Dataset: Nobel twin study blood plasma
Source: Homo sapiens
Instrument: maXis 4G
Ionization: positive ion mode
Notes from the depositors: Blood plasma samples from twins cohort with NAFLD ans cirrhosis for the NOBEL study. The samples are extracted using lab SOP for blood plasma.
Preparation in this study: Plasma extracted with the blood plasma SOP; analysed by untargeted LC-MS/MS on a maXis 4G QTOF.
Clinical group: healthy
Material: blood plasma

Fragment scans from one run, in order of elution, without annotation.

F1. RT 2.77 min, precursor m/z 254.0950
mz:83.022 ab:12; mz:101.027 ab:10; mz:101.053 ab:10; mz:113.945 ab:20; mz:119.053 ab:10; mz:120.938 ab:15; mz:121.101 ab:10; mz:123.053 ab:15; mz:125.016 ab:12; mz:139.027 ab:12; mz:139.110 ab:12; mz:142.951 ab:10; mz:147.071 ab:18; mz:166.042 ab:12; mz:169.016 ab:12; mz:180.962 ab:13; mz:182.039 ab:11; mz:185.018 ab:16; mz:191.074 ab:11; mz:195.105 ab:13; mz:215.065 ab:11; mz:254.092 ab:100

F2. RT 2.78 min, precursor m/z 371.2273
mz:89.060 ab:100; mz:120.082 ab:18; mz:133.085 ab:65; mz:134.091 ab:16; mz:151.039 ab:19; mz:156.015 ab:17; mz:158.927 ab:16; mz:159.002 ab:16; mz:170.987 ab:16; mz:177.117 ab:30; mz:199.027 ab:24; mz:212.050 ab:17; mz:218.114 ab:20; mz:221.140 ab:32; mz:244.031 ab:17; mz:267.030 ab:16; mz:278.048 ab:15; mz:297.064 ab:18; mz:301.978 ab:27; mz:327.201 ab:25; mz:329.172 ab:15; mz:371.230 ab:66

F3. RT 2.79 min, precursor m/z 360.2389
mz:99.046 ab:15; mz:102.091 ab:11; mz:113.065 ab:14; mz:117.069 ab:12; mz:146.117 ab:58; mz:147.120 ab:13; mz:159.063 ab:9; mz:163.008 ab:15; mz:172.058 ab:12; mz:177.032 ab:10; mz:181.016 ab:10; mz:194.080 ab:9; mz:199.022 ab:9; mz:209.098 ab:10; mz:211.070 ab:9; mz:231.113 ab:8; mz:233.033 ab:8; mz:278.012 ab:16; mz:281.898 ab:10; mz:301.074 ab:62; mz:302.071 ab:10; mz:360.238 ab:100

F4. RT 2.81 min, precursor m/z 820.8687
mz:120.085 ab:15; mz:173.090 ab:31; mz:173.129 ab:13; mz:183.115 ab:15; mz:187.071 ab:14; mz:201.089 ab:17; mz:205.086 ab:13; mz:212.140 ab:10; mz:249.126 ab:10; mz:284.162 ab:13; mz:377.171 ab:14; mz:577.285 ab:14; mz:674.299 ab:13; mz:709.825 ab:12; mz:710.337 ab:11; mz:710.838 ab:11; mz:774.835 ab:13; mz:783.361 ab:22; mz:783.856 ab:29; mz:784.366 ab:17; mz:812.368 ab:18; mz:820.879 ab:100

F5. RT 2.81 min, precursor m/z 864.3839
mz:120.080 ab:26; mz:126.049 ab:17; mz:127.043 ab:18; mz:140.072 ab:18; mz:145.098 ab:16; mz:154.051 ab:23; mz:189.084 ab:41; mz:221.126 ab:35; mz:233.166 ab:20; mz:301.090 ab:23; mz:333.876 ab:15; mz:388.149 ab:18; mz:401.201 ab:18; mz:430.167 ab:16; mz:504.240 ab:17; mz:570.084 ab:15; mz:633.240 ab:18; mz:666.076 ab:21; mz:669.986 ab:15; mz:826.871 ab:28; mz:827.356 ab:33; mz:864.387 ab:100

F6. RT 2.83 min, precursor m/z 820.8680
mz:120.082 ab:18; mz:169.062 ab:15; mz:173.093 ab:18; mz:192.076 ab:12; mz:205.084 ab:15; mz:231.096 ab:15; mz:248.060 ab:13; mz:279.093 ab:12; mz:302.198 ab:12; mz:326.146 ab:12; mz:334.146 ab:17; mz:347.095 ab:14; mz:401.193 ab:13; mz:537.034 ab:14; mz:598.815 ab:13; mz:650.270 ab:12; mz:697.827 ab:14; mz:701.830 ab:14; mz:710.318 ab:32; mz:783.335 ab:16; mz:783.375 ab:18; mz:820.870 ab:100

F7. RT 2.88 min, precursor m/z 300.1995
mz:81.070 ab:3; mz:95.085 ab:2; mz:102.091 ab:27; mz:115.039 ab:4; mz:121.098 ab:2; mz:123.117 ab:22; mz:145.049 ab:5; mz:159.066 ab:10; mz:182.008 ab:2; mz:184.092 ab:2; mz:184.172 ab:3; mz:193.139 ab:100; mz:193.232 ab:2; mz:194.145 ab:4; mz:202.108 ab:13; mz:203.112 ab:4; mz:206.148 ab:6; mz:216.124 ab:18; mz:217.131 ab:2; mz:228.124 ab:2; mz:234.175 ab:5; mz:300.198 ab:76

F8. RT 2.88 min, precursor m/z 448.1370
mz:84.080 ab:14; mz:102.062 ab:5; mz:129.104 ab:9; mz:139.032 ab:8; mz:159.027 ab:6; mz:181.024 ab:5; mz:236.090 ab:6; mz:254.095 ab:100; mz:255.094 ab:14; mz:256.097 ab:21; mz:263.087 ab:6; mz:272.103 ab:8; mz:292.101 ab:5; mz:301.070 ab:5; mz:348.046 ab:6; mz:365.230 ab:6; mz:429.236 ab:7; mz:430.126 ab:76; mz:431.126 ab:23; mz:432.129 ab:35; mz:438.998 ab:6; mz:448.135 ab:26

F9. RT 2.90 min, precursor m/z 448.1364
mz:85.027 ab:6; mz:87.045 ab:6; mz:90.950 ab:5; mz:132.075 ab:5; mz:139.028 ab:8; mz:141.026 ab:6; mz:142.939 ab:5; mz:162.996 ab:6; mz:184.052 ab:9; mz:229.055 ab:5; mz:254.093 ab:77; mz:255.097 ab:8; mz:256.094 ab:22; mz:257.092 ab:7; mz:309.006 ab:6; mz:314.101 ab:6; mz:393.204 ab:7; mz:430.127 ab:100; mz:431.127 ab:14; mz:432.125 ab:20; mz:445.733 ab:6; mz:448.138 ab:32

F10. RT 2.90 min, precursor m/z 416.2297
mz:89.062 ab:17; mz:123.118 ab:19; mz:133.087 ab:28; mz:145.049 ab:7; mz:159.066 ab:18; mz:177.113 ab:10; mz:181.079 ab:7; mz:202.107 ab:21; mz:216.125 ab:46; mz:217.124 ab:7; mz:239.042 ab:5; mz:242.138 ab:7; mz:243.148 ab:5; mz:259.061 ab:5; mz:281.079 ab:7; mz:292.973 ab:6; mz:302.086 ab:5; mz:303.179 ab:6; mz:313.201 ab:5; mz:371.245 ab:7; mz:401.382 ab:8; mz:416.230 ab:100

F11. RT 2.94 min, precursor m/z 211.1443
mz:84.960 ab:7; mz:99.001 ab:5; mz:114.094 ab:17; mz:125.003 ab:4; mz:125.062 ab:6; mz:125.992 ab:5; mz:126.998 ab:7; mz:136.074 ab:5; mz:139.004 ab:5; mz:143.089 ab:7; mz:145.014 ab:5; mz:149.024 ab:4; mz:152.056 ab:8; mz:153.065 ab:6; mz:154.023 ab:10; mz:154.073 ab:4; mz:171.034 ab:7; mz:172.010 ab:7; mz:186.207 ab:8; mz:186.974 ab:5; mz:194.123 ab:7; mz:211.147 ab:100

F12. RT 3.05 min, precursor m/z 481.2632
mz:101.060 ab:6; mz:117.064 ab:6; mz:134.044 ab:7; mz:136.077 ab:9; mz:166.090 ab:6; mz:172.111 ab:6; mz:180.105 ab:8; mz:184.945 ab:7; mz:206.004 ab:7; mz:208.104 ab:6; mz:235.141 ab:6; mz:238.098 ab:13; mz:240.944 ab:7; mz:256.095 ab:8; mz:272.172 ab:9; mz:306.163 ab:9; mz:350.097 ab:6; mz:359.204 ab:12; mz:420.488 ab:6; mz:437.034 ab:7; mz:479.261 ab:6; mz:481.263 ab:100

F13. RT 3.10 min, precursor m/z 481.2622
mz:86.093 ab:9; mz:120.082 ab:18; mz:129.100 ab:9; mz:136.077 ab:34; mz:167.049 ab:9; mz:180.084 ab:9; mz:195.089 ab:9; mz:214.131 ab:9; mz:215.988 ab:8; mz:225.130 ab:9; mz:238.102 ab:43; mz:256.109 ab:17; mz:273.178 ab:8; mz:285.079 ab:8; mz:334.651 ab:9; mz:348.164 ab:9; mz:354.206 ab:9; mz:395.130 ab:8; mz:421.257 ab:8; mz:434.234 ab:11; mz:471.470 ab:10; mz:481.264 ab:100

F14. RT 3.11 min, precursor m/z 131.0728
mz:84.043 ab:4; mz:86.095 ab:11; mz:87.098 ab:4; mz:97.021 ab:5; mz:101.059 ab:3; mz:113.979 ab:4; mz:122.021 ab:7; mz:131.073 ab:100

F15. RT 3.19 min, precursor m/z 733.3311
mz:83.945 ab:13; mz:84.083 ab:16; mz:120.082 ab:20; mz:129.102 ab:19; mz:138.053 ab:12; mz:169.059 ab:12; mz:193.108 ab:14; mz:221.082 ab:12; mz:233.165 ab:29; mz:341.111 ab:14; mz:393.099 ab:12; mz:408.184 ab:13; mz:417.484 ab:14; mz:527.161 ab:13; mz:555.290 ab:12; mz:574.290 ab:12; mz:645.335 ab:26; mz:683.557 ab:17; mz:720.978 ab:13; mz:724.323 ab:12; mz:730.549 ab:13; mz:733.329 ab:100

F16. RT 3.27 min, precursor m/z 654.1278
mz:84.044 ab:36; mz:120.079 ab:100; mz:145.066 ab:53; mz:181.059 ab:32; mz:203.100 ab:63; mz:204.106 ab:35; mz:224.110 ab:26; mz:256.089 ab:27; mz:382.173 ab:30; mz:560.510 ab:25; mz:594.611 ab:24; mz:600.907 ab:25; mz:620.704 ab:24; mz:631.982 ab:24; mz:632.590 ab:43; mz:642.801 ab:32; mz:647.042 ab:28; mz:650.335 ab:25; mz:650.765 ab:24; mz:650.928 ab:25; mz:651.544 ab:28; mz:652.309 ab:35

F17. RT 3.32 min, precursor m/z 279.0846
mz:112.032 ab:5; mz:131.047 ab:8; mz:132.961 ab:7; mz:135.945 ab:7; mz:143.092 ab:8; mz:146.061 ab:8; mz:168.980 ab:5; mz:194.998 ab:5; mz:197.020 ab:8; mz:206.024 ab:7; mz:218.075 ab:6; mz:220.053 ab:7; mz:221.020 ab:5; mz:227.136 ab:7; mz:239.041 ab:11; mz:253.070 ab:5; mz:261.023 ab:7; mz:261.076 ab:20; mz:262.076 ab:13; mz:263.103 ab:6; mz:277.060 ab:5; mz:279.082 ab:100

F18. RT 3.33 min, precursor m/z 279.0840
mz:97.068 ab:7; mz:98.977 ab:6; mz:109.105 ab:6; mz:135.900 ab:5; mz:140.994 ab:8; mz:144.084 ab:6; mz:151.149 ab:5; mz:152.961 ab:6; mz:153.002 ab:6; mz:171.127 ab:17; mz:175.118 ab:6; mz:181.013 ab:6; mz:196.980 ab:6; mz:225.986 ab:5; mz:229.075 ab:5; mz:245.063 ab:7; mz:252.080 ab:5; mz:260.096 ab:6; mz:261.070 ab:25; mz:267.192 ab:8; mz:277.175 ab:11; mz:279.088 ab:100

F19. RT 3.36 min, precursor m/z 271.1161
mz:80.947 ab:5; mz:93.067 ab:4; mz:138.072 ab:4; mz:150.098 ab:4; mz:155.105 ab:6; mz:176.973 ab:5; mz:179.071 ab:5; mz:181.017 ab:5; mz:188.979 ab:5; mz:192.076 ab:6; mz:193.048 ab:4; mz:193.087 ab:12; mz:197.079 ab:5; mz:208.177 ab:4; mz:210.964 ab:6; mz:211.132 ab:4; mz:213.108 ab:8; mz:227.055 ab:5; mz:239.092 ab:19; mz:247.089 ab:8; mz:253.141 ab:4; mz:271.115 ab:100

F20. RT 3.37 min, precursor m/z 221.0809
mz:81.067 ab:20; mz:121.027 ab:18; mz:122.009 ab:20; mz:131.003 ab:11; mz:133.064 ab:16; mz:135.936 ab:16; mz:142.035 ab:23; mz:142.941 ab:19; mz:143.016 ab:16; mz:144.173 ab:7; mz:149.038 ab:18; mz:156.067 ab:23; mz:157.039 ab:26; mz:157.104 ab:16; mz:167.037 ab:19; mz:174.994 ab:24; mz:179.014 ab:24; mz:179.069 ab:16; mz:202.999 ab:8; mz:203.051 ab:23; mz:216.196 ab:12; mz:221.079 ab:100

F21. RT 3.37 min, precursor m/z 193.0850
mz:76.025 ab:10; mz:80.993 ab:11; mz:94.067 ab:9; mz:96.085 ab:10; mz:105.074 ab:13; mz:106.997 ab:13; mz:107.042 ab:8; mz:107.088 ab:11; mz:114.064 ab:10; mz:118.065 ab:10; mz:133.088 ab:11; mz:135.045 ab:8; mz:143.075 ab:10; mz:146.059 ab:12; mz:148.077 ab:21; mz:150.938 ab:12; mz:156.038 ab:12; mz:159.038 ab:16; mz:172.046 ab:12; mz:178.977 ab:12; mz:182.126 ab:9; mz:193.086 ab:100

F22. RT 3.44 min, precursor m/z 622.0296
mz:129.102 ab:5; mz:184.073 ab:6; mz:185.952 ab:4; mz:189.058 ab:6; mz:212.915 ab:3; mz:227.928 ab:5; mz:228.913 ab:5; mz:239.116 ab:4; mz:245.947 ab:3; mz:247.931 ab:3; mz:250.915 ab:3; mz:254.929 ab:5; mz:269.934 ab:6; mz:290.907 ab:3; mz:331.947 ab:4; mz:391.980 ab:4; mz:462.287 ab:5; mz:477.990 ab:5; mz:540.011 ab:12; mz:558.017 ab:6; mz:620.336 ab:5; mz:622.030 ab:100

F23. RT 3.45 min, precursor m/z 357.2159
mz:102.093 ab:16; mz:108.984 ab:17; mz:123.117 ab:21; mz:125.096 ab:12; mz:142.074 ab:13; mz:143.093 ab:33; mz:153.011 ab:13; mz:159.069 ab:26; mz:175.028 ab:15; mz:180.026 ab:17; mz:216.122 ab:53; mz:230.138 ab:13; mz:242.135 ab:12; mz:250.156 ab:100; mz:256.067 ab:14; mz:292.928 ab:20; mz:299.118 ab:13; mz:300.029 ab:17; mz:334.141 ab:12; mz:337.124 ab:12; mz:355.218 ab:18; mz:357.216 ab:66

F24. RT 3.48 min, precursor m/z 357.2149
mz:84.083 ab:7; mz:102.092 ab:12; mz:115.038 ab:13; mz:123.116 ab:15; mz:143.095 ab:37; mz:156.104 ab:5; mz:159.065 ab:12; mz:161.071 ab:5; mz:184.997 ab:6; mz:202.107 ab:10; mz:216.123 ab:58; mz:217.127 ab:10; mz:227.137 ab:5; mz:230.139 ab:6; mz:250.154 ab:100; mz:256.108 ab:5; mz:260.957 ab:6; mz:263.161 ab:13; mz:291.873 ab:5; mz:294.096 ab:5; mz:339.076 ab:5; mz:357.214 ab:57

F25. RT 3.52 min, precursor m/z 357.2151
mz:81.071 ab:3; mz:84.083 ab:5; mz:86.096 ab:1; mz:95.083 ab:2; mz:102.093 ab:2; mz:115.039 ab:5; mz:123.118 ab:15; mz:124.120 ab:2; mz:126.055 ab:2; mz:143.094 ab:22; mz:159.066 ab:8; mz:180.986 ab:2; mz:184.129 ab:3; mz:202.109 ab:14; mz:216.122 ab:23; mz:217.128 ab:4; mz:250.154 ab:100; mz:263.164 ab:8; mz:291.190 ab:3; mz:306.131 ab:2; mz:331.216 ab:2; mz:357.217 ab:81

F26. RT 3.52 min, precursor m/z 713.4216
mz:115.038 ab:25; mz:129.102 ab:66; mz:136.077 ab:26; mz:166.160 ab:22; mz:216.122 ab:61; mz:237.133 ab:27; mz:252.930 ab:22; mz:261.203 ab:26; mz:282.074 ab:26; mz:298.203 ab:66; mz:311.143 ab:30; mz:392.211 ab:32; mz:416.241 ab:27; mz:419.240 ab:23; mz:439.683 ab:37; mz:471.285 ab:37; mz:545.803 ab:22; mz:546.784 ab:23; mz:590.252 ab:27; mz:610.115 ab:27; mz:662.302 ab:23; mz:713.422 ab:100

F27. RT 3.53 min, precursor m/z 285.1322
mz:83.086 ab:8; mz:122.104 ab:8; mz:123.114 ab:8; mz:133.102 ab:8; mz:137.101 ab:11; mz:145.047 ab:8; mz:146.996 ab:8; mz:175.076 ab:8; mz:181.073 ab:14; mz:185.102 ab:8; mz:198.053 ab:8; mz:202.059 ab:8; mz:203.027 ab:9; mz:204.049 ab:8; mz:204.104 ab:11; mz:214.106 ab:8; mz:233.995 ab:9; mz:243.055 ab:8; mz:245.050 ab:9; mz:255.112 ab:8; mz:257.166 ab:8; mz:285.130 ab:100

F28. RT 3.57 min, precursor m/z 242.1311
mz:95.058 ab:1; mz:115.056 ab:7; mz:116.061 ab:5; mz:117.060 ab:2; mz:132.082 ab:3; mz:133.090 ab:2; mz:151.029 ab:3; mz:153.030 ab:2; mz:168.058 ab:100; mz:169.062 ab:18; mz:170.054 ab:20; mz:172.091 ab:4; mz:183.060 ab:2; mz:185.086 ab:2; mz:186.069 ab:50; mz:187.072 ab:5; mz:188.065 ab:12; mz:189.060 ab:2; mz:198.185 ab:2; mz:217.021 ab:2; mz:222.104 ab:2; mz:242.133 ab:69

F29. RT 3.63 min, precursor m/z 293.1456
mz:133.957 ab:17; mz:137.134 ab:12; mz:149.063 ab:19; mz:154.997 ab:17; mz:165.094 ab:18; mz:166.168 ab:17; mz:193.006 ab:13; mz:202.105 ab:30; mz:203.075 ab:14; mz:207.179 ab:16; mz:209.073 ab:16; mz:232.108 ab:13; mz:238.913 ab:21; mz:239.030 ab:23; mz:239.163 ab:15; mz:251.097 ab:14; mz:261.047 ab:13; mz:263.242 ab:16; mz:266.034 ab:20; mz:267.163 ab:12; mz:276.119 ab:24; mz:293.149 ab:100

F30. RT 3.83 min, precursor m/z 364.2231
mz:81.070 ab:16; mz:123.118 ab:35; mz:129.052 ab:23; mz:141.059 ab:13; mz:143.094 ab:31; mz:155.021 ab:13; mz:177.986 ab:15; mz:183.153 ab:38; mz:184.152 ab:19; mz:186.838 ab:16; mz:202.107 ab:17; mz:219.035 ab:13; mz:231.142 ab:20; mz:245.812 ab:17; mz:250.153 ab:15; mz:250.981 ab:13; mz:253.042 ab:13; mz:257.105 ab:21; mz:257.163 ab:29; mz:287.028 ab:14; mz:324.214 ab:13; mz:364.224 ab:100

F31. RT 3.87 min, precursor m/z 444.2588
mz:84.083 ab:4; mz:109.031 ab:4; mz:123.126 ab:5; mz:136.028 ab:6; mz:144.070 ab:5; mz:159.066 ab:8; mz:161.021 ab:4; mz:173.086 ab:4; mz:176.090 ab:6; mz:216.057 ab:4; mz:216.126 ab:19; mz:230.138 ab:27; mz:233.080 ab:11; mz:242.140 ab:4; mz:256.161 ab:8; mz:293.173 ab:4; mz:319.292 ab:4; mz:331.217 ab:4; mz:356.222 ab:5; mz:403.261 ab:5; mz:442.236 ab:5; mz:444.260 ab:100

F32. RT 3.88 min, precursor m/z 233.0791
mz:84.961 ab:23; mz:95.087 ab:8; mz:99.044 ab:4; mz:107.051 ab:5; mz:112.992 ab:4; mz:117.084 ab:6; mz:118.918 ab:4; mz:124.992 ab:7; mz:126.987 ab:6; mz:130.043 ab:6; mz:138.089 ab:4; mz:143.997 ab:9; mz:149.103 ab:6; mz:158.087 ab:9; mz:188.022 ab:4; mz:188.100 ab:9; mz:189.986 ab:5; mz:191.021 ab:4; mz:193.069 ab:5; mz:217.052 ab:5; mz:219.033 ab:5; mz:233.082 ab:100

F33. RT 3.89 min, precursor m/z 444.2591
mz:115.044 ab:4; mz:122.074 ab:5; mz:123.117 ab:4; mz:129.101 ab:4; mz:147.075 ab:5; mz:149.053 ab:4; mz:159.068 ab:8; mz:173.081 ab:13; mz:190.110 ab:8; mz:208.837 ab:4; mz:210.009 ab:4; mz:216.125 ab:13; mz:230.111 ab:4; mz:230.141 ab:29; mz:231.139 ab:7; mz:242.029 ab:5; mz:256.157 ab:4; mz:280.802 ab:5; mz:300.148 ab:4; mz:341.124 ab:5; mz:409.147 ab:5; mz:444.259 ab:100

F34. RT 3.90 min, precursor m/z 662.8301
mz:86.097 ab:50; mz:155.082 ab:29; mz:156.074 ab:25; mz:213.086 ab:15; mz:227.114 ab:22; mz:284.161 ab:13; mz:286.186 ab:13; mz:310.139 ab:41; mz:340.160 ab:14; mz:367.228 ab:22; mz:368.157 ab:21; mz:395.233 ab:24; mz:426.202 ab:13; mz:430.050 ab:16; mz:464.204 ab:16; mz:465.723 ab:100; mz:466.222 ab:64; mz:466.724 ab:45; mz:517.624 ab:13; mz:549.074 ab:17; mz:563.283 ab:31; mz:660.669 ab:13

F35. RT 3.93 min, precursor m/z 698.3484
mz:86.096 ab:54; mz:110.076 ab:13; mz:155.084 ab:17; mz:177.087 ab:12; mz:213.084 ab:32; mz:227.115 ab:15; mz:325.714 ab:13; mz:367.230 ab:15; mz:395.227 ab:18; mz:424.207 ab:15; mz:429.156 ab:14; mz:429.962 ab:15; mz:439.194 ab:31; mz:458.031 ab:13; mz:459.195 ab:13; mz:474.898 ab:12; mz:501.240 ab:100; mz:501.736 ab:58; mz:502.240 ab:16; mz:572.903 ab:13; mz:574.626 ab:13; mz:586.305 ab:12

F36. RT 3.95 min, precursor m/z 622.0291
mz:103.055 ab:6; mz:120.080 ab:38; mz:121.085 ab:4; mz:143.117 ab:4; mz:166.086 ab:27; mz:184.075 ab:5; mz:225.932 ab:4; mz:228.906 ab:4; mz:240.137 ab:7; mz:243.940 ab:6; mz:268.987 ab:4; mz:269.936 ab:4; mz:287.948 ab:4; mz:313.160 ab:5; mz:383.164 ab:4; mz:393.972 ab:6; mz:475.989 ab:4; mz:477.991 ab:6; mz:497.196 ab:5; mz:540.004 ab:8; mz:611.242 ab:5; mz:622.027 ab:100

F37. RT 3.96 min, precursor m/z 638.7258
mz:84.083 ab:16; mz:120.083 ab:14; mz:159.088 ab:18; mz:193.028 ab:17; mz:206.158 ab:13; mz:224.032 ab:14; mz:230.090 ab:27; mz:240.135 ab:20; mz:250.015 ab:15; mz:281.954 ab:14; mz:368.196 ab:16; mz:373.085 ab:15; mz:409.121 ab:24; mz:431.160 ab:14; mz:449.164 ab:15; mz:466.235 ab:16; mz:495.792 ab:14; mz:499.204 ab:16; mz:583.280 ab:18; mz:633.950 ab:14; mz:636.800 ab:26; mz:638.722 ab:100

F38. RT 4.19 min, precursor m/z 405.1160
mz:106.040 ab:4; mz:151.039 ab:14; mz:167.048 ab:4; mz:167.106 ab:6; mz:197.998 ab:5; mz:200.004 ab:4; mz:212.978 ab:4; mz:215.168 ab:5; mz:224.118 ab:4; mz:229.041 ab:5; mz:229.087 ab:100; mz:230.089 ab:12; mz:231.095 ab:8; mz:238.975 ab:5; mz:247.065 ab:4; mz:264.055 ab:7; mz:285.048 ab:5; mz:315.126 ab:4; mz:322.964 ab:4; mz:361.184 ab:4; mz:369.177 ab:5; mz:389.136 ab:5

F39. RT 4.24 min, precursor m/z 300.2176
mz:85.032 ab:68; mz:125.099 ab:67; mz:139.109 ab:81; mz:158.128 ab:63; mz:159.057 ab:66; mz:162.046 ab:58; mz:173.133 ab:64; mz:192.084 ab:53; mz:192.992 ab:63; mz:211.089 ab:77; mz:222.990 ab:71; mz:235.086 ab:70; mz:239.054 ab:53; mz:240.109 ab:66; mz:241.145 ab:100; mz:249.100 ab:55; mz:255.118 ab:89; mz:260.136 ab:75; mz:263.119 ab:58; mz:271.148 ab:89; mz:280.168 ab:66; mz:292.163 ab:68

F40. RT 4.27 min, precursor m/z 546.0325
mz:84.079 ab:33; mz:86.097 ab:24; mz:129.102 ab:40; mz:157.064 ab:20; mz:159.034 ab:14; mz:169.122 ab:14; mz:184.100 ab:23; mz:187.108 ab:80; mz:188.108 ab:14; mz:205.091 ab:15; mz:215.103 ab:24; mz:254.146 ab:20; mz:271.204 ab:59; mz:272.214 ab:24; mz:295.210 ab:20; mz:313.210 ab:30; mz:331.227 ab:100; mz:334.182 ab:14; mz:349.235 ab:27; mz:368.195 ab:15; mz:372.112 ab:16; mz:462.223 ab:15

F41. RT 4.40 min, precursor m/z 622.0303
mz:104.107 ab:5; mz:141.073 ab:3; mz:146.981 ab:3; mz:184.073 ab:5; mz:205.958 ab:3; mz:228.908 ab:4; mz:245.938 ab:4; mz:248.008 ab:3; mz:250.925 ab:4; mz:287.952 ab:7; mz:289.942 ab:6; mz:290.921 ab:4; mz:311.946 ab:3; mz:331.951 ab:3; mz:457.993 ab:5; mz:475.989 ab:3; mz:477.988 ab:16; mz:536.906 ab:3; mz:540.008 ab:8; mz:558.025 ab:6; mz:596.701 ab:4; mz:622.031 ab:100

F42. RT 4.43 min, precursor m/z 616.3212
mz:104.106 ab:38; mz:184.072 ab:100; mz:185.078 ab:29; mz:213.108 ab:24; mz:227.921 ab:31; mz:245.941 ab:28; mz:252.097 ab:20; mz:330.158 ab:22; mz:339.038 ab:29; mz:372.909 ab:20; mz:433.179 ab:20; mz:539.989 ab:29; mz:562.301 ab:31; mz:567.067 ab:20; mz:579.288 ab:20; mz:580.296 ab:32; mz:581.304 ab:25; mz:598.316 ab:43; mz:600.341 ab:24; mz:612.991 ab:21; mz:613.663 ab:29; mz:614.313 ab:26

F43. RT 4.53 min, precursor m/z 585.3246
mz:81.071 ab:20; mz:125.004 ab:22; mz:129.100 ab:17; mz:163.016 ab:18; mz:165.046 ab:22; mz:184.074 ab:100; mz:201.166 ab:18; mz:207.139 ab:18; mz:222.095 ab:23; mz:223.896 ab:18; mz:238.100 ab:17; mz:270.038 ab:18; mz:336.840 ab:18; mz:355.263 ab:58; mz:370.007 ab:24; mz:373.273 ab:83; mz:374.279 ab:24; mz:399.147 ab:18; mz:418.868 ab:21; mz:423.252 ab:23; mz:567.976 ab:18; mz:572.296 ab:25

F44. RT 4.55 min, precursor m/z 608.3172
mz:86.096 ab:29; mz:104.106 ab:63; mz:124.997 ab:23; mz:135.088 ab:13; mz:184.071 ab:100; mz:245.112 ab:19; mz:309.050 ab:14; mz:336.988 ab:18; mz:384.101 ab:15; mz:403.110 ab:14; mz:413.099 ab:13; mz:423.248 ab:19; mz:428.885 ab:14; mz:489.531 ab:14; mz:567.058 ab:14; mz:571.294 ab:18; mz:573.149 ab:13; mz:592.243 ab:13; mz:592.316 ab:14; mz:606.239 ab:15; mz:606.287 ab:21; mz:608.323 ab:72

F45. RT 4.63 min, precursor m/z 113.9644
mz:90.946 ab:8; mz:97.064 ab:5; mz:99.011 ab:24; mz:101.918 ab:4; mz:111.977 ab:14; mz:113.963 ab:100

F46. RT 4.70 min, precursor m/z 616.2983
mz:86.098 ab:18; mz:104.108 ab:75; mz:105.110 ab:15; mz:131.084 ab:14; mz:172.116 ab:11; mz:184.075 ab:100; mz:185.085 ab:21; mz:225.100 ab:12; mz:258.112 ab:12; mz:281.094 ab:12; mz:285.110 ab:14; mz:309.945 ab:10; mz:365.043 ab:15; mz:432.202 ab:11; mz:447.428 ab:17; mz:481.220 ab:12; mz:518.273 ab:12; mz:518.324 ab:40; mz:519.326 ab:23; mz:537.340 ab:13; mz:598.316 ab:19; mz:613.301 ab:11

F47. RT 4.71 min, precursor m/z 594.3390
mz:84.047 ab:12; mz:104.108 ab:27; mz:105.109 ab:11; mz:125.000 ab:12; mz:137.058 ab:8; mz:166.061 ab:16; mz:172.941 ab:8; mz:184.073 ab:100; mz:185.083 ab:13; mz:221.087 ab:8; mz:366.985 ab:11; mz:436.212 ab:9; mz:467.214 ab:7; mz:500.872 ab:9; mz:523.065 ab:7; mz:558.327 ab:8; mz:559.321 ab:8; mz:574.313 ab:20; mz:576.338 ab:13; mz:591.321 ab:11; mz:592.322 ab:57; mz:594.334 ab:62

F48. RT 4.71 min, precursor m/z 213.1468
mz:84.043 ab:11; mz:98.976 ab:10; mz:114.085 ab:5; mz:121.914 ab:5; mz:131.928 ab:10; mz:134.095 ab:5; mz:146.051 ab:12; mz:149.931 ab:8; mz:166.127 ab:12; mz:167.048 ab:13; mz:167.993 ab:21; mz:168.993 ab:7; mz:170.986 ab:7; mz:174.083 ab:13; mz:192.093 ab:11; mz:204.095 ab:10; mz:213.149 ab:100

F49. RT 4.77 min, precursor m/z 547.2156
mz:120.082 ab:7; mz:171.132 ab:6; mz:217.082 ab:7; mz:297.216 ab:7; mz:325.175 ab:15; mz:327.198 ab:7; mz:361.159 ab:6; mz:367.067 ab:7; mz:371.146 ab:6; mz:371.183 ab:19; mz:372.055 ab:6; mz:409.164 ab:7; mz:417.926 ab:6; mz:424.445 ab:6; mz:442.843 ab:6; mz:463.231 ab:8; mz:501.206 ab:8; mz:519.011 ab:7; mz:519.211 ab:7; mz:521.210 ab:8; mz:545.252 ab:8; mz:547.213 ab:100

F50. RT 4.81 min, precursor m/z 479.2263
mz:86.095 ab:13; mz:123.043 ab:16; mz:128.064 ab:8; mz:172.076 ab:8; mz:197.137 ab:9; mz:221.046 ab:8; mz:237.037 ab:8; mz:244.882 ab:9; mz:273.024 ab:10; mz:282.953 ab:9; mz:283.170 ab:10; mz:285.191 ab:23; mz:299.236 ab:9; mz:301.170 ab:15; mz:302.174 ab:100; mz:303.178 ab:16; mz:304.189 ab:12; mz:333.942 ab:11; mz:431.097 ab:9; mz:440.012 ab:10; mz:461.208 ab:10; mz:463.233 ab:12

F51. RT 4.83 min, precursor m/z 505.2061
mz:165.066 ab:11; mz:180.092 ab:13; mz:195.116 ab:13; mz:208.085 ab:11; mz:214.962 ab:9; mz:223.110 ab:33; mz:237.165 ab:13; mz:241.118 ab:30; mz:265.156 ab:30; mz:266.163 ab:9; mz:283.170 ab:41; mz:284.171 ab:11; mz:285.189 ab:13; mz:301.184 ab:85; mz:302.178 ab:17; mz:329.137 ab:11; mz:329.176 ab:100; mz:330.176 ab:13; mz:338.111 ab:9; mz:361.026 ab:16; mz:459.206 ab:14; mz:503.204 ab:10

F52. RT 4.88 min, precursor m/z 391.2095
mz:83.088 ab:9; mz:143.084 ab:10; mz:157.098 ab:10; mz:159.063 ab:10; mz:183.082 ab:10; mz:184.072 ab:14; mz:191.110 ab:26; mz:212.129 ab:10; mz:214.100 ab:10; mz:217.121 ab:17; mz:226.018 ab:10; mz:227.140 ab:16; mz:230.905 ab:10; mz:238.144 ab:10; mz:243.109 ab:9; mz:265.149 ab:11; mz:278.155 ab:10; mz:345.198 ab:10; mz:354.945 ab:10; mz:373.200 ab:21; mz:381.666 ab:12; mz:391.210 ab:100

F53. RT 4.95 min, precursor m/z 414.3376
mz:95.053 ab:7; mz:105.068 ab:7; mz:123.043 ab:6; mz:136.038 ab:7; mz:142.938 ab:8; mz:211.009 ab:7; mz:211.031 ab:7; mz:215.060 ab:7; mz:235.042 ab:8; mz:242.196 ab:9; mz:271.995 ab:7; mz:290.156 ab:8; mz:302.008 ab:8; mz:313.203 ab:7; mz:314.275 ab:8; mz:323.085 ab:7; mz:338.094 ab:8; mz:393.137 ab:7; mz:393.222 ab:8; mz:395.265 ab:7; mz:406.285 ab:7; mz:414.336 ab:100

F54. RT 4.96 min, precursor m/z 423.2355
mz:91.054 ab:10; mz:109.064 ab:11; mz:127.057 ab:9; mz:139.065 ab:14; mz:147.079 ab:15; mz:147.115 ab:9; mz:169.105 ab:11; mz:171.031 ab:11; mz:196.999 ab:10; mz:199.153 ab:12; mz:219.965 ab:12; mz:233.042 ab:10; mz:235.163 ab:11; mz:257.107 ab:11; mz:284.034 ab:12; mz:305.069 ab:12; mz:312.977 ab:12; mz:321.108 ab:11; mz:350.936 ab:11; mz:354.079 ab:17; mz:421.228 ab:14; mz:423.234 ab:100

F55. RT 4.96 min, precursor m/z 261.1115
mz:83.022 ab:9; mz:102.967 ab:6; mz:125.097 ab:5; mz:127.075 ab:6; mz:129.067 ab:5; mz:140.959 ab:6; mz:147.111 ab:7; mz:159.054 ab:5; mz:171.117 ab:5; mz:175.118 ab:5; mz:178.973 ab:5; mz:182.123 ab:5; mz:188.014 ab:6; mz:203.104 ab:7; mz:204.067 ab:15; mz:216.112 ab:8; mz:219.061 ab:5; mz:225.148 ab:5; mz:237.090 ab:8; mz:243.143 ab:5; mz:244.103 ab:9; mz:261.110 ab:100

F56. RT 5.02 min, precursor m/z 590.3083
mz:86.101 ab:6; mz:104.106 ab:32; mz:125.001 ab:22; mz:129.067 ab:6; mz:149.014 ab:6; mz:184.075 ab:100; mz:196.956 ab:7; mz:197.071 ab:6; mz:200.154 ab:6; mz:227.025 ab:7; mz:244.975 ab:6; mz:322.980 ab:6; mz:341.415 ab:6; mz:345.179 ab:6; mz:401.213 ab:7; mz:413.261 ab:7; mz:452.979 ab:9; mz:540.312 ab:6; mz:572.305 ab:32; mz:573.346 ab:6; mz:588.107 ab:7; mz:590.312 ab:28

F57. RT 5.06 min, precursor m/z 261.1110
mz:81.073 ab:10; mz:109.100 ab:10; mz:121.063 ab:13; mz:145.097 ab:5; mz:149.130 ab:12; mz:159.115 ab:13; mz:168.081 ab:10; mz:169.085 ab:13; mz:170.057 ab:8; mz:186.960 ab:10; mz:189.016 ab:10; mz:197.116 ab:8; mz:201.156 ab:8; mz:203.123 ab:10; mz:212.973 ab:13; mz:235.032 ab:9; mz:244.966 ab:9; mz:245.073 ab:7; mz:261.112 ab:100

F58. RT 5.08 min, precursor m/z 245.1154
mz:98.974 ab:12; mz:106.925 ab:17; mz:107.090 ab:17; mz:115.055 ab:17; mz:145.106 ab:17; mz:146.950 ab:13; mz:168.096 ab:19; mz:169.086 ab:13; mz:180.176 ab:27; mz:185.060 ab:14; mz:196.091 ab:18; mz:200.799 ab:18; mz:202.219 ab:13; mz:203.102 ab:18; mz:211.030 ab:17; mz:214.101 ab:20; mz:221.019 ab:17; mz:225.100 ab:17; mz:226.178 ab:14; mz:227.104 ab:18; mz:229.234 ab:14; mz:245.116 ab:100

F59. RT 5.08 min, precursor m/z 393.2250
mz:79.054 ab:19; mz:97.066 ab:12; mz:129.057 ab:13; mz:133.064 ab:20; mz:143.083 ab:15; mz:149.097 ab:23; mz:155.087 ab:18; mz:157.092 ab:16; mz:161.089 ab:19; mz:169.068 ab:12; mz:187.085 ab:12; mz:263.052 ab:16; mz:275.124 ab:14; mz:278.120 ab:15; mz:283.350 ab:13; mz:299.199 ab:17; mz:318.164 ab:13; mz:326.990 ab:12; mz:331.127 ab:14; mz:375.207 ab:14; mz:391.196 ab:18; mz:393.226 ab:100

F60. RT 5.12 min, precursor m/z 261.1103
mz:86.060 ab:10; mz:95.035 ab:10; mz:127.040 ab:12; mz:139.063 ab:11; mz:141.957 ab:7; mz:180.110 ab:7; mz:184.066 ab:9; mz:186.984 ab:10; mz:187.077 ab:9; mz:192.984 ab:8; mz:193.013 ab:11; mz:195.071 ab:9; mz:200.163 ab:8; mz:200.872 ab:9; mz:203.101 ab:9; mz:203.147 ab:8; mz:205.004 ab:8; mz:218.210 ab:10; mz:225.147 ab:10; mz:229.115 ab:7; mz:243.165 ab:10; mz:261.112 ab:100

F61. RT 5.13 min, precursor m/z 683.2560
mz:83.059 ab:32; mz:146.060 ab:33; mz:181.089 ab:30; mz:187.093 ab:49; mz:188.072 ab:100; mz:190.080 ab:26; mz:216.089 ab:31; mz:229.092 ab:28; mz:233.095 ab:39; mz:234.096 ab:29; mz:238.107 ab:30; mz:299.101 ab:43; mz:315.102 ab:57; mz:317.114 ab:47; mz:333.145 ab:95; mz:379.197 ab:29; mz:529.218 ab:43; mz:530.211 ab:50; mz:547.217 ab:28; mz:629.222 ab:38; mz:630.234 ab:38; mz:670.701 ab:29

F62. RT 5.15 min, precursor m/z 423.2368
mz:107.087 ab:12; mz:111.043 ab:11; mz:111.081 ab:9; mz:121.068 ab:10; mz:149.133 ab:9; mz:172.032 ab:12; mz:175.129 ab:8; mz:197.123 ab:14; mz:207.109 ab:10; mz:207.155 ab:9; mz:262.875 ab:8; mz:266.092 ab:8; mz:267.052 ab:14; mz:308.139 ab:13; mz:309.133 ab:9; mz:310.165 ab:9; mz:349.090 ab:9; mz:375.183 ab:9; mz:381.846 ab:10; mz:392.827 ab:10; mz:421.215 ab:11; mz:423.238 ab:100

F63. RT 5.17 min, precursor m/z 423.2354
mz:76.037 ab:6; mz:86.090 ab:5; mz:107.049 ab:6; mz:133.099 ab:8; mz:148.119 ab:6; mz:165.073 ab:6; mz:169.122 ab:7; mz:185.031 ab:5; mz:189.036 ab:6; mz:216.094 ab:5; mz:221.054 ab:6; mz:265.138 ab:5; mz:290.096 ab:6; mz:292.091 ab:5; mz:295.117 ab:9; mz:295.208 ab:6; mz:319.978 ab:5; mz:336.417 ab:6; mz:352.432 ab:7; mz:375.193 ab:8; mz:421.221 ab:18; mz:423.238 ab:100
